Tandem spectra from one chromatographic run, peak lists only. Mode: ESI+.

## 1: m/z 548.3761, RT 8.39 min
strong (>30%): 376.3918
medium (5-30%): 145.0466 163.0711 216.9238 220.1512 220.9255 243.9446 277.1370 292.2955 294.9335 369.9250 393.2953 394.4026 395.4136 413.2566 448.2595 474.3698 487.3615 505.2773 530.3875 535.5333 545.3484

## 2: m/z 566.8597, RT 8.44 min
strong (>30%): 226.9526
medium (5-30%): 104.1078 133.1079 158.9648 181.0461 208.9553 225.0325 228.9484 265.0822 283.1964 285.2027 294.9359 351.2092 353.1588 362.9250 405.2554 430.9150 499.1697 506.3158 528.3088 564.4115 565.2891

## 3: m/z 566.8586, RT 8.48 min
strong (>30%): 158.9674 226.9536
medium (5-30%): 169.9076 200.9537 211.0765 227.2486 227.2816 227.9572 262.9271 284.9088 365.1735 467.3812 499.3788 504.4043 527.3612 548.3236 564.3774 565.2240
weak (<5%): 226.7479

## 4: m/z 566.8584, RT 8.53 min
strong (>30%): 158.9634 226.9514
medium (5-30%): 155.0077 207.0950 207.1380 227.9453 244.9337 277.9258 302.9781 310.9243 336.9269 345.1816 364.1749 365.2353 394.8910 434.9060 467.3715 494.2920 497.2743 498.3044 521.2553 549.2191

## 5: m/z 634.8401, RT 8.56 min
strong (>30%): 226.9493
medium (5-30%): 104.1143 158.8470 216.9236 255.1388 261.2016 278.9055 294.9410 301.1348 303.1550 309.1758 333.2840 337.0952 354.2964 359.1263 379.9051 425.1830 426.2096 477.2650 605.3052 631.4712 632.4800

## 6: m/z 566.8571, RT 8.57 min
strong (>30%): 226.9498
medium (5-30%): 101.0610 158.9630 177.0864 184.0985 193.0813 207.1100 220.9378 225.1583 227.9531 232.9137 241.0659 252.8653 279.1889 288.9156 301.9338 323.1786 342.3083 347.2527 476.8012 503.2941 565.2971

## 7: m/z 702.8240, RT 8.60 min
strong (>30%): 226.9505
medium (5-30%): 200.9499 216.9271 227.9621 294.9495 295.0058 295.9466 341.1897 356.9129 362.9256 364.9511 378.8980 451.1850 485.9004 491.2936 495.1876 504.8533 518.8786 530.8881 580.8996 627.8199 674.3950

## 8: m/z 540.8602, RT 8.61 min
strong (>30%): 200.9523 201.9515 226.9545
medium (5-30%): 125.0618 129.9901 133.9820 134.9975 158.9618 191.0816 194.0892 197.9762 262.9161 266.9035 288.9155 359.9120 371.2512 379.2623 404.9051 429.9246 455.3373 499.4749 516.8315

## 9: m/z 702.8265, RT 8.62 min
strong (>30%): 226.9494 362.9235
medium (5-30%): 147.0038 158.9596 198.9932 216.9262 227.0336 243.1117 253.1080 273.1852 294.9362 295.2918 296.2536 347.2919 363.9200 379.2104 409.3004 420.8966 430.9220 446.2550 463.2172 569.2952

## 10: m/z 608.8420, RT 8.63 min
strong (>30%): 200.9518 226.9527
medium (5-30%): 108.8911 158.9646 197.9633 235.1381 237.1106 269.0363 285.2994 294.9294 320.8737 336.9221 363.9656 385.2333 413.2516 437.3784 460.8814 504.3327 526.3423 606.4152 607.2593 607.3329

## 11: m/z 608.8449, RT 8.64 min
strong (>30%): 200.9509
medium (5-30%): 129.0585 177.0880 201.9686 202.9682 226.9483 243.1330 244.8428 249.1088 250.1401 251.0885 265.9598 298.9104 336.9274 337.9240 354.2952 369.2388 385.2133 461.2825 583.8694 605.4012 606.3614

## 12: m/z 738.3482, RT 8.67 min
strong (>30%): 154.0899 157.0238 158.9586 200.9491 294.9301 330.9158 332.9390 336.9345 362.9280 382.2901 401.2962 430.9144 447.8884 465.0189 468.1829 498.8959 549.1544 602.8451 603.3729 642.7364 712.6335 735.5112

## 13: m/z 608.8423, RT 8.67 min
strong (>30%): 200.9505
medium (5-30%): 125.1372 134.9973 163.1499 211.1502 223.9590 226.9528 243.9397 249.1568 266.9811 268.9346 268.9618 277.1734 295.1454 336.9320 384.3750 404.9323 417.2227 541.4769 570.8740 571.4444 605.4768

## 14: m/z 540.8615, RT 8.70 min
strong (>30%): 158.9576 200.9529
medium (5-30%): 129.0546 134.0188 198.9293 200.9808 201.9497 226.9555 243.9324 249.1069 336.9349 383.3970 385.2268 403.2845 426.1240 458.8089 483.3508 497.3153 500.1776 508.3604 516.6683 538.4947

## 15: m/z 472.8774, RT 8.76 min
strong (>30%): 200.9519 201.9522
medium (5-30%): 129.9852 132.9884 155.0250 173.0859 197.0751 202.9546 226.9509 268.8311 268.9616 296.9429 365.1098 379.9166 397.2715 403.7835 405.3487 411.2439 425.2034 471.2775 471.3273 471.3753

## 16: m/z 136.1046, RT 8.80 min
strong (>30%): 120.0813 121.0887
medium (5-30%): 106.0630 107.0677 118.0717 119.0728 120.1088 121.8732 122.0904 134.0991
weak (<5%): 121.9786

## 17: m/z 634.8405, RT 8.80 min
strong (>30%): 226.9510
medium (5-30%): 119.0880 124.1200 129.9879 191.9492 200.9501 226.8998 229.9618 294.1657 294.9393 325.1962 345.3196 362.9150 364.8753 368.3276 401.3251 430.9044 485.9446 495.4404 631.2158 631.4808 632.4564

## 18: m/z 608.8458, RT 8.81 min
strong (>30%): 200.9539 576.3846
medium (5-30%): 212.1003 226.9531 245.1122 266.9590 288.9258 317.1394 336.9245 341.1973 348.9906 373.8867 378.9177 446.9090 488.8268 547.2360 549.4449 559.4639 563.2597 576.8635 577.3664 583.8826

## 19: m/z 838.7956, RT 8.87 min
strong (>30%): 226.9508 362.9296 430.9154
medium (5-30%): 158.9630 286.0647 294.9438 363.9259 377.1691 431.9167 475.0999 498.9095 498.9253 498.9911 500.9758 566.8840 567.9034 639.8459 692.8369 700.3638 723.4244 737.3438 779.5089

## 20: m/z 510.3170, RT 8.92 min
strong (>30%): 104.1088 133.0826 185.1163 200.9693 226.9532 239.9684 243.9476 255.1549 293.1691 305.1822 306.8951 307.1217 366.8958 373.2318 401.2205 422.8187 436.8760 442.2334 449.2797 504.6557 507.2969 507.3462

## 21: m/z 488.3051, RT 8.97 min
strong (>30%): 149.9535 158.9606 182.0550 200.9560 216.9158 217.9429 226.9451 265.9614 286.9170 292.1931 294.9278 334.0961 336.9249 358.1932 376.8562 384.2793 416.1438 424.1145 429.3232 472.8946 481.8476 485.3707

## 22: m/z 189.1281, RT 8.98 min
strong (>30%): 134.0952 149.1202
medium (5-30%): 106.0652 135.0972 136.9020 145.0831 160.1068 172.1088

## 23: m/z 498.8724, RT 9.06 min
strong (>30%): 158.9625 226.9532
medium (5-30%): 113.0613 159.9629 162.9417 190.9275 197.0839 197.1677 227.9470 231.9426 283.1197 293.1330 351.1126 360.1498 363.8568 411.2570 421.2412 497.2621

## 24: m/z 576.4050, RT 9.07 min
strong (>30%): 404.4174 422.4380
medium (5-30%): 158.9577 173.0758 176.9883 180.0488 183.0979 198.0490 200.9555 226.9518 248.9970 251.0929 307.1396 406.4161 423.4375 457.3055 502.4126 503.4053 510.8449 558.4316 560.4805 573.4598

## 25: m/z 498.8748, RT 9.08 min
strong (>30%): 158.9623 226.9511
medium (5-30%): 226.9880 228.9456 230.9283 251.1213 251.1528 268.1176 294.9613 297.9836 312.1334 331.2205 362.9236 379.2234 385.2348 395.3271 430.3785 433.0456 466.1404 469.3384 495.5684 497.3022

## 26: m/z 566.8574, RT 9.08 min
strong (>30%): 158.9623 226.9511
medium (5-30%): 104.1065 129.9901 142.9381 158.9376 184.8958 224.1529 227.9608 235.1421 242.9419 309.1099 318.1606 344.2328 349.2617 362.9274 478.8630 487.7313 493.2275 528.4010 545.2772 547.3467

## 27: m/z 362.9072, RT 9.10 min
strong (>30%): 158.9646 226.9534
medium (5-30%): 90.9784 106.9790 179.1368 182.8907 217.7545 240.0503 242.0556 250.9290 341.2228 346.2075 361.1855

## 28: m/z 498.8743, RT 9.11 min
strong (>30%): 158.9638 226.9469
medium (5-30%): 90.9746 159.9630 163.1146 176.9767 226.9926 227.9591 235.1238 294.9374 309.1275 320.8643 357.2251 430.1805 431.3246 435.3432 441.3808 467.3143 497.3467
weak (<5%): 497.2490

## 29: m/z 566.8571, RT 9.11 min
strong (>30%): 158.9648 226.9495
medium (5-30%): 119.0836 120.0956 143.0856 157.1014 171.1120 173.1344 175.1451 183.1142 187.1570 211.1422 217.1594 224.1560 226.9931 227.9460 260.1451 275.1730 280.2239 294.9358 362.9313 476.3622

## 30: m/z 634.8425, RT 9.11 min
strong (>30%): 226.9510
medium (5-30%): 90.9765 104.1065 129.0502 158.9673 184.0709 211.1303 227.9537 228.8855 228.9547 281.9456 295.9431 330.6812 362.9272 371.1860 375.2615 407.2472 427.8844 430.9155 433.9200 494.9219 496.8231

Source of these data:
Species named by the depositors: Scleractinia
Instrument: maXis
Study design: Scrapings from autonomous reef monitoring structures (ARMS) deployed around Papua New Guinea along a known pH gradient were profiled by LC-MS. The study aims to relate the metabolomes of the reef communities to the pH gradient.
Preparation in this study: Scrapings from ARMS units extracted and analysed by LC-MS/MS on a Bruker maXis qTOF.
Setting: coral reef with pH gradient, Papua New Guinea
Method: maXis qTOF LC-MS
Material: ARMS unit scrapings
Title: Papua New Guinea pH gradient ARMS
Accession: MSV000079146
